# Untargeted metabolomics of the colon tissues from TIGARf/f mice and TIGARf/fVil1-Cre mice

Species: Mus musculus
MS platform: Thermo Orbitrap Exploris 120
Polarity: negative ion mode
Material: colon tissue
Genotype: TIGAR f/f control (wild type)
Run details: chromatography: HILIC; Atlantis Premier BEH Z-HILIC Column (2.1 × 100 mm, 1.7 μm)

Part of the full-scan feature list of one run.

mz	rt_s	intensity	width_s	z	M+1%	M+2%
119.050	198	4.5e5	5	-	-	-
345.082	198	4.0e5	2	-	-	-
377.085	198	3.8e5	4	-	-	-
413.898	198	3.5e5	3	-	-	-
465.119	198	3.3e5	2	-	-	-
71.014	198	1.7e6	5	-	-	-
85.029	198	1.5e6	2	-	-	-
146.046	198	1.3e6	2	-	-	-
402.117	198	1.2e6	3	1	18	39
349.058	198	9.3e5	6	-	-	-
247.040	198	8.9e5	3	-	-	-
311.993	198	8.8e5	4	-	-	-
102.020	198	8.2e5	2	-	-	-
176.056	198	7.9e5	3	-	-	-
74.025	198	7.5e5	3	-	-	-
433.114	198	5.9e5	3	1	29	-
248.078	198	5.0e5	3	-	-	-
186.077	198	4.7e5	3	-	-	-
173.093	198	4.0e5	6	-	-	-
283.048	198	3.8e5	3	-	-	-
170.833	198	3.6e5	3	-	-	-
313.990	198	3.5e5	2	-	-	-
479.192	198	3.5e5	3	-	-	-
144.030	198	3.5e5	4	-	-	-
147.066	198	3.5e5	1	-	-	-
115.004	198	3.4e5	5	-	-	-
188.093	198	3.1e5	3	-	-	-
173.009	198	3.2e6	4	1	8	-
245.043	198	2.9e6	3	-	-	-
204.088	198	2.9e6	3	1	10	-
99.009	198	2.9e6	3	1	6	-
147.030	198	1.1e6	4	-	-	-
313.057	198	1.0e6	4	1	13	-
206.072	198	8.6e5	3	-	-	-
309.936	198	7.6e5	2	-	-	-
279.089	198	7.5e5	2	-	-	-
170.046	198	6.9e5	2	-	-	-
122.976	198	6.9e5	3	-	-	-
255.135	198	6.8e5	2	-	-	-
225.052	198	6.1e5	2	-	-	-
293.176	198	6.1e5	2	-	-	-
208.845	198	5.0e5	4	-	-	-
265.038	198	4.9e5	2	-	-	-
148.040	198	4.7e5	3	-	-	-
332.099	198	4.3e5	2	-	-	-
270.110	198	3.8e5	3	-	-	-
140.986	198	3.6e5	3	-	-	-
195.906	198	3.6e5	3	-	-	-
359.124	198	3.6e5	4	-	-	-
342.054	198	3.3e5	4	-	-	-
189.067	198	3.3e5	2	-	-	-
203.014	198	3.2e5	3	-	-	-
360.071	199	2.6e6	3	1	11	-
201.113	199	2.3e6	2	1	12	-
162.839	199	2.3e6	6	-	-	-
160.842	199	2.3e6	7	-	-	-
136.007	199	2.3e6	2	-	-	-
267.035	199	2.1e6	3	-	-	-
191.020	199	1.9e6	3	-	-	-
197.808	199	1.7e6	6	-	-	-
126.020	199	1.5e6	2	-	-	-
88.040	199	1.2e6	4	-	-	-
343.050	199	1.2e6	4	-	-	-
463.122	199	1.2e6	3	1	19	-
199.805	199	1.0e6	5	1	21	19
294.993	199	9.8e5	4	-	-	-
270.798	199	9.1e5	4	-	-	-
203.104	199	8.3e5	4	-	-	-
266.804	199	7.2e5	4	-	-	-
469.208	199	7.1e5	4	-	-	-
313.040	199	6.8e5	4	-	-	-
344.146	199	6.6e5	3	-	-	-
161.009	199	6.4e5	4	-	-	-
300.968	199	6.1e5	4	-	-	-
161.046	199	5.8e5	2	-	-	-
192.034	199	5.5e5	3	-	-	-
116.035	199	5.1e5	3	-	-	-
363.022	199	5.1e5	2	-	-	-
267.073	199	5.1e5	5	-	-	-
324.073	199	4.8e5	2	-	-	-
315.156	199	4.8e5	6	-	-	-
171.066	199	4.7e5	2	-	-	-
242.115	199	4.6e5	4	-	-	-
138.023	199	4.2e5	2	-	-	-
163.061	199	4.0e5	3	-	-	-
210.088	199	3.9e5	3	-	-	-
223.028	199	3.8e5	3	-	-	-
275.023	199	3.6e5	3	-	-	-
132.067	199	3.6e5	3	-	-	-
212.839	199	3.6e5	4	-	-	-
226.012	199	3.6e5	4	-	-	-
259.094	199	3.2e5	2	-	-	-
160.040	199	3.2e5	5	-	-	-
311.933	199	3.2e5	3	-	-	-
207.068	199	3.0e6	3	1	6	57
142.999	199	2.3e6	4	-	-	-
284.049	199	2.2e6	3	1	10	25
135.895	199	2.1e6	4	-	-	-
194.906	199	1.9e6	4	-	-	-
149.046	199	1.9e6	2	-	-	-
119.035	199	1.8e6	4	-	-	-
101.024	199	1.8e6	4	-	-	-
85.029	199	1.8e6	4	-	-	-
82.030	199	1.7e6	4	-	-	-
241.001	199	1.4e6	3	-	-	-
268.801	199	1.3e6	4	-	-	-
111.009	199	1.3e6	4	-	-	-
229.145	199	1.1e6	2	-	-	-
201.017	199	9.3e5	2	-	-	-
112.988	199	8.6e5	4	-	-	-
276.978	199	8.0e5	3	-	-	-
208.986	199	7.4e5	4	-	-	-
249.024	199	7.0e5	3	-	-	-
169.831	199	6.9e5	4	-	-	-
126.905	199	6.5e5	1	-	-	-
243.135	199	6.0e5	4	-	-	-
266.038	199	5.7e5	2	-	-	-
154.947	199	5.1e5	7	-	-	-
371.008	199	4.6e5	3	-	-	-
336.898	199	4.3e5	3	-	-	-
210.044	199	4.0e5	2	-	-	-
240.005	199	3.9e5	4	-	-	-
133.051	199	3.6e5	2	-	-	-
358.007	199	3.5e5	3	-	-	-
370.012	199	3.2e5	2	-	-	-
202.079	199	3.2e6	4	1	13	-
110.976	199	1.4e6	4	-	-	-
132.900	199	1.1e6	6	-	-	-
208.935	199	9.8e5	3	-	-	-
319.007	199	9.6e5	9	-	-	-
137.892	199	7.5e5	7	-	-	-
166.984	199	5.5e5	4	-	-	-
257.925	199	4.5e5	5	-	-	-
278.975	199	4.3e5	2	-	-	-
178.859	199	4.1e5	3	-	-	-
240.081	199	4.0e5	5	-	-	-
177.040	199	3.7e5	4	-	-	-
389.019	199	3.2e5	1	-	-	-
164.838	200	2.1e6	4	-	-	-
203.087	200	1.4e6	5	-	-	-
160.062	200	9.8e5	6	-	-	-
201.071	200	7.5e5	5	-	-	-
150.887	200	5.5e5	4	-	-	-
272.795	200	3.3e5	4	-	-	-
187.042	200	3.3e6	2	-	-	-
199.954	200	5.7e5	8	-	-	-
302.928	200	4.2e5	4	-	-	-
321.004	200	3.6e5	10	-	-	-
210.932	200	3.5e5	4	-	-	-
167.021	200	3.2e6	3	1	6	-
218.103	200	1.9e6	8	-	-	-
258.921	200	1.6e6	5	-	-	-
96.922	200	1.6e6	7	-	-	-
283.030	200	1.5e6	5	-	-	-
312.908	200	1.4e6	4	1	23	38
275.935	200	1.2e6	11	-	-	-
197.958	200	1.0e6	8	-	-	-
138.924	200	1.0e6	4	-	-	-
74.962	200	8.8e5	4	-	-	-
232.925	200	8.5e5	6	-	-	-
186.046	200	8.1e5	2	-	-	-
277.931	200	7.7e5	11	-	-	-
223.009	200	6.3e5	5	-	-	-
258.110	200	6.2e5	3	-	-	-
278.928	200	6.0e5	4	-	-	-
330.919	200	4.9e5	5	-	-	-
282.034	200	4.4e5	4	-	-	-
146.867	200	4.1e5	10	-	-	-
311.912	200	3.3e5	4	-	-	-
265.019	200	3.3e5	5	-	-	-
313.045	200	3.2e5	4	-	-	-
82.961	200	6.3e5	5	-	-	-
144.870	200	4.3e5	9	-	-	-
284.991	200	3.7e5	3	-	-	-
380.905	201	4.5e5	4	-	-	-
197.032	201	3.4e5	3	-	-	-
206.046	201	2.6e6	8	1	13	-
187.042	201	2.3e6	1	-	-	-
135.895	201	1.8e6	3	-	-	-
277.068	201	8.9e5	9	-	-	-
130.889	201	4.6e5	14	-	-	-
200.951	201	3.2e5	11	-	-	-
113.024	201	1.7e6	2	-	-	-
128.892	201	4.6e5	14	-	-	-
136.863	201	3.4e5	2	-	-	-
167.835	202	2.6e6	1	-	-	-
322.114	202	1.5e6	4	1	15	-
132.868	202	1.3e6	4	-	-	-
283.141	202	1.0e6	5	-	-	-
181.072	202	1.5e6	3	-	-	-
162.056	202	1.0e6	8	-	-	-
245.114	202	3.1e5	4	-	-	-
199.072	202	8.8e5	3	-	-	-
132.868	203	2.5e6	1	-	-	-
194.049	203	5.3e5	1	-	-	-
168.989	204	1.1e6	3	-	-	-
135.031	204	5.0e5	2	-	-	-
132.868	204	3.0e6	3	-	-	-
337.044	204	1.1e6	3	1	10	-
194.049	204	9.8e5	1	-	-	-
130.087	204	6.9e5	20	-	-	-
112.923	205	1.6e6	4	-	-	-
116.035	205	1.1e6	1	-	-	-
167.835	205	2.0e6	2	-	-	-
74.025	206	1.2e6	1	-	-	-
112.923	206	1.7e6	1	-	-	-
303.233	206	6.1e5	18	-	-	-
206.046	207	1.3e6	7	-	-	-
96.922	207	1.1e6	5	-	-	-
289.070	207	3.1e5	8	-	-	-
116.035	207	2.4e6	2	-	-	-
112.922	207	1.8e6	2	-	-	-
167.021	207	1.7e6	3	1	7	-
74.025	207	1.6e6	2	-	-	-
197.958	207	7.7e5	7	-	-	-
180.034	207	4.4e5	5	-	-	-
104.035	207	3.6e5	2	-	-	-
199.072	207	7.3e5	4	-	-	-
404.132	207	4.1e5	7	-	-	-
132.868	208	2.6e6	1	-	-	-
194.049	208	9.2e5	2	-	-	-
329.103	208	5.0e5	5	1	20	-
468.195	208	5.1e5	6	-	-	-
164.072	208	3.4e5	19	-	-	-
224.040	209	5.8e5	3	-	-	-
168.989	209	1.3e6	9	-	-	-
99.926	209	7.2e5	12	-	-	-
135.031	210	1.2e6	6	-	-	-
136.863	210	1.1e6	8	-	-	-
96.922	210	7.4e5	1	-	-	-
163.061	210	3.8e5	1	-	-	-
134.865	210	2.1e6	10	-	-	-
156.912	210	1.0e6	9	-	-	-
129.039	210	6.2e5	4	-	-	-
102.020	210	3.5e5	8	-	-	-
134.866	210	1.0e6	11	-	-	-
112.923	211	2.2e6	3	-	-	-
117.019	211	9.9e5	5	-	-	-
142.051	211	7.2e5	10	-	-	-
163.061	211	4.7e5	1	-	-	-
74.025	211	2.1e6	1	-	-	-
173.009	211	1.4e6	5	-	-	-
151.026	211	7.8e5	8	-	-	-
82.961	211	4.8e5	6	-	-	-
158.911	211	3.7e5	5	-	-	-
135.031	211	1.3e6	4	-	-	-
73.030	211	7.3e5	10	-	-	-
96.970	211	3.6e5	4	-	-	-
243.099	211	3.4e5	4	-	-	-
96.922	212	1.0e6	3	-	-	-
75.009	212	7.3e5	11	-	-	-
411.127	212	4.6e5	4	-	-	-
270.110	212	3.6e5	3	-	-	-
158.909	212	3.2e5	7	-	-	-
311.912	212	3.1e5	3	-	-	-
135.895	212	1.9e6	8	1	9	-
158.939	212	7.6e5	9	-	-	-
281.249	212	8.9e5	22	1	26	-
132.067	212	4.3e5	2	-	-	-
265.074	212	3.9e5	3	-	-	-
345.177	212	3.7e5	4	-	-	-
126.031	212	3.5e5	12	-	-	-
225.055	212	3.5e5	2	-	-	-
379.027	212	3.4e5	2	-	-	-
793.338	212	3.4e5	2	-	-	-
377.085	212	3.3e5	3	-	-	-
343.050	213	2.3e6	2	-	-	-
168.832	213	2.2e6	3	1	11	19
386.120	213	1.7e6	3	-	-	-
114.056	213	1.7e6	5	-	-	-
283.030	213	1.0e6	2	-	-	-
208.935	213	7.8e5	2	-	-	-
342.054	213	5.3e5	3	-	-	-
306.077	213	4.9e5	4	-	-	-
276.978	213	4.8e5	2	-	-	-
155.911	213	4.8e5	2	-	-	-
297.045	213	4.4e5	2	-	-	-
465.103	213	4.1e5	2	-	-	-
277.074	213	4.1e5	2	-	-	-
178.859	213	4.0e5	12	-	-	-
359.074	213	4.0e5	2	-	-	-
161.046	213	3.6e5	2	-	-	-
210.932	213	3.5e5	2	-	-	-
160.062	213	3.5e5	2	-	-	-
134.897	213	3.3e5	3	-	-	-
447.093	213	3.3e5	2	-	-	-
166.837	213	2.9e6	3	-	-	-
140.010	213	2.6e6	2	-	-	-
185.022	213	2.6e6	1	-	-	-
71.014	213	2.0e6	3	-	-	-
184.000	213	1.9e6	2	-	-	-
163.061	213	1.9e6	2	-	-	-
160.842	213	1.8e6	5	-	-	-
361.090	213	1.6e6	8	-	-	-
231.099	213	1.5e6	3	1	12	-
87.009	213	1.4e6	4	-	-	-
357.088	213	1.3e6	2	-	-	-
116.929	213	1.2e6	5	-	-	-
147.030	213	1.1e6	3	-	-	-
119.947	213	1.1e6	2	-	-	-
119.035	213	1.0e6	7	-	-	-
130.051	213	1.0e6	3	-	-	-
98.025	213	1.0e6	4	-	-	-
131.035	213	1.0e6	5	-	-	-
113.024	213	9.8e5	2	-	-	-
104.035	213	8.8e5	2	-	-	-
294.993	213	8.5e5	2	-	-	-
169.831	213	8.0e5	2	-	-	-
274.112	213	7.5e5	2	-	-	-
152.884	213	7.4e5	3	-	-	-
330.131	213	7.4e5	2	-	-	-
180.860	213	7.2e5	16	-	-	-
179.056	213	6.9e5	4	-	-	-
212.104	213	6.8e5	2	-	-	-
84.045	213	6.7e5	3	-	-	-
150.887	213	6.5e5	3	-	-	-
82.954	213	6.1e5	5	-	-	-
319.080	213	5.9e5	2	-	-	-
83.014	213	5.5e5	4	-	-	-
363.087	213	5.1e5	7	-	-	-
72.045	213	5.0e5	3	-	-	-
177.860	213	4.7e5	16	-	-	-
201.124	213	4.4e5	2	-	-	-
295.130	213	4.4e5	2	-	-	-
172.098	213	4.2e5	6	-	-	-
274.105	213	4.2e5	2	-	-	-
158.046	213	4.0e5	2	-	-	-
196.134	213	4.0e5	2	-	-	-
195.906	213	3.9e5	2	-	-	-
157.908	213	3.8e5	2	-	-	-
272.795	213	3.8e5	3	-	-	-
226.083	213	3.7e5	3	-	-	-
228.099	213	3.6e5	2	-	-	-
134.047	213	3.5e5	8	-	-	-
395.157	213	3.5e5	1	-	-	-
196.028	213	3.2e5	4	-	-	-
99.009	213	3.1e6	3	1	5	-
173.009	213	3.1e6	2	1	8	-
187.072	213	3.1e6	1	1	12	-
191.020	213	2.3e6	2	1	10	-
268.801	213	1.9e6	3	-	-	-
402.117	213	1.8e6	2	1	21	42
204.088	213	1.5e6	3	-	-	-
173.057	213	1.5e6	2	-	-	-
102.056	213	1.4e6	2	1	10	-
270.798	213	1.3e6	3	-	-	-
156.912	213	1.3e6	4	-	-	-
111.009	213	1.2e6	3	-	-	-
244.094	213	1.0e6	4	-	-	-
284.078	213	9.9e5	2	-	-	-
266.804	213	9.8e5	4	-	-	-
145.014	213	9.3e5	3	-	-	-
112.988	213	8.3e5	3	-	-	-
97.004	213	7.3e5	2	-	-	-
359.124	213	6.9e5	1	1	24	-
208.986	213	6.9e5	2	-	-	-
126.905	213	6.6e5	3	-	-	-
161.009	213	6.4e5	3	-	-	-
208.845	213	5.8e5	3	-	-	-
212.023	213	5.6e5	2	-	-	-
325.081	213	5.6e5	2	-	-	-
115.004	213	5.2e5	2	-	-	-
212.839	213	5.0e5	2	-	-	-
289.070	213	5.0e5	2	-	-	-
124.007	213	4.8e5	1	-	-	-
174.861	213	4.4e5	9	-	-	-
140.994	213	4.4e5	1	-	-	-
169.062	213	4.3e5	2	-	-	-
337.040	213	4.2e5	1	-	-	-
313.093	213	4.2e5	2	-	-	-
293.176	213	3.8e5	3	-	-	-
189.861	213	3.7e5	2	-	-	-
560.591	213	3.5e5	2	-	-	-
160.936	213	3.3e5	1	-	-	-
127.051	213	3.3e5	2	-	-	-
283.048	213	3.2e5	1	-	-	-
200.806	213	3.1e5	3	-	-	-
500.635	213	3.1e5	2	-	-	-
114.921	213	1.0e6	12	-	-	-
210.842	213	7.8e5	3	-	-	-
114.920	213	7.0e5	11	-	-	-
283.264	213	6.2e5	21	-	-	-
145.062	213	4.8e5	1	-	-	-
502.632	213	4.3e5	2	-	-	-
116.918	213	4.1e5	12	-	-	-
328.757	213	3.3e5	2	-	-	-
155.866	214	5.9e5	4	-	-	-
144.866	214	3.2e5	3	-	-	-
153.869	214	8.3e5	4	-	-	-
197.808	214	1.5e6	5	-	-	-
83.025	214	7.3e5	2	-	-	-
112.986	214	3.8e5	14	-	-	-
199.805	214	8.1e5	4	-	-	-
85.004	214	6.4e5	15	-	-	-
102.056	215	2.1e6	3	-	-	-
302.073	215	3.8e5	5	1	12	-
103.040	215	6.8e5	8	-	-	-
142.999	216	5.3e5	1	-	-	-
87.045	216	1.2e6	5	1	5	-
119.947	216	1.1e6	3	-	-	-
